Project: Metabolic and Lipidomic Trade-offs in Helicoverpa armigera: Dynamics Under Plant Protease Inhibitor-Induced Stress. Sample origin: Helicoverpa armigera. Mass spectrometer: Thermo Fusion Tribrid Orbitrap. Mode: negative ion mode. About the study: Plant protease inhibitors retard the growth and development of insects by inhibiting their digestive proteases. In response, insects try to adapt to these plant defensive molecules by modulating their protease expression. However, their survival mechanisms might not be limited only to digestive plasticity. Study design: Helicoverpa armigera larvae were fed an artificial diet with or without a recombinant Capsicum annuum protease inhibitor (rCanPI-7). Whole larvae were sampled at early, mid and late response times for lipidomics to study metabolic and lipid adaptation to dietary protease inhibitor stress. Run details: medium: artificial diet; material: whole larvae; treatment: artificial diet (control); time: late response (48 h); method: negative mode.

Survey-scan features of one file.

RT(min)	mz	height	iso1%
0.05	471.8365	2.3e4	-
0.07	618.7640	6.8e4	-
0.07	316.8010	3.3e4	-
0.07	328.8267	3.2e4	-
0.07	566.7715	2.9e4	-
0.07	229.8742	2.0e4	-
0.07	370.0023	1.9e4	-
0.07	616.7689	1.7e4	-
0.07	285.9085	1.6e4	-
0.09	521.7738	2.3e4	-
0.09	275.8796	1.6e4	-
0.09	239.9030	1.4e4	-
0.11	258.9159	9.3e4	-
0.11	744.7840	2.7e4	-
0.11	538.8259	1.8e4	-
0.12	456.8613	3.7e4	-
0.12	392.8955	2.7e4	-
0.13	386.8586	2.4e4	-
0.23	802.8159	1.4e4	-
0.34	308.9160	1.3e4	-
0.35	589.9013	1.4e4	43
0.35	390.8919	1.4e4	-
0.35	537.9004	1.3e4	-
0.36	376.9035	1.8e4	-
0.38	390.9012	2.4e4	-
0.38	238.9316	2.3e4	-
0.38	350.8430	1.5e4	-
0.38	521.9136	1.5e4	-
0.38	740.8465	1.1e4	-
0.39	468.8966	3.1e4	-
0.39	672.8591	1.5e4	-
0.39	600.8537	1.3e4	-
0.39	860.8471	1.0e4	-
0.39	724.7993	9.7e3	-
0.41	242.9435	3.0e4	-
0.41	566.9033	1.4e4	28
0.41	526.8660	1.3e4	41
0.41	634.8907	1.3e4	-
0.41	458.8682	1.1e4	-
0.42	310.9309	4.8e4	-
0.42	646.8569	2.5e4	-
0.42	254.9169	1.7e4	-
0.42	385.9386	1.3e4	-
0.43	604.8717	2.5e4	-
0.43	458.8888	2.2e4	-
0.43	322.9044	1.5e4	-
0.45	656.8853	5.4e4	-
0.45	578.8690	4.2e4	14
0.45	650.8683	4.1e4	14
0.45	724.8727	3.0e4	-
0.45	430.9282	2.0e4	25
0.45	317.9512	1.2e4	-
0.45	854.8303	1.0e4	-
0.45	648.8537	9.7e3	-
0.45	776.8149	9.5e3	-
0.46	294.9534	1.8e4	-
0.46	400.9092	1.8e4	-
0.46	469.9129	1.8e4	-
0.46	498.9157	1.8e4	-
0.46	572.8518	1.7e4	-
0.46	333.9380	1.3e4	-
0.46	486.8179	1.2e4	-
0.47	514.8932	7.8e4	-
0.47	446.9058	7.5e4	-
0.47	582.8808	6.6e4	13
0.47	374.9064	5.1e4	9
0.47	536.8842	2.8e4	-
0.47	322.9137	2.7e4	-
0.47	444.8909	1.9e4	-
0.47	526.8760	1.8e4	-
0.47	512.8781	1.7e4	-
0.47	458.8792	1.5e4	-
0.47	605.8879	1.2e4	-
0.47	782.8315	1.2e4	-
0.48	378.9183	8.4e4	9
0.48	442.8939	5.7e4	-
0.48	718.8557	2.7e4	20
0.48	714.8444	1.9e4	-
0.48	401.9253	1.9e4	-
0.48	786.8430	1.8e4	-
0.48	436.8771	1.8e4	-
0.48	368.8896	1.5e4	-
0.48	508.8771	1.2e4	-
0.48	568.8404	1.0e4	-
0.48	380.8724	9.5e3	-
0.50	510.8813	5.2e4	-
0.50	362.9408	4.0e4	-
0.50	504.8645	1.9e4	-
0.50	453.9262	1.8e4	-
0.50	792.8601	1.8e4	-
0.50	708.8270	1.1e4	-
0.50	554.8054	1.0e4	-
0.51	640.8395	1.5e4	-
0.51	440.8895	1.1e4	-
0.55	345.0882	9.6e4	-
0.55	563.1841	9.2e4	24
0.55	553.1553	9.0e4	-
0.55	379.0832	6.7e4	-
0.55	291.0726	4.3e4	-
0.55	549.1685	4.2e4	-
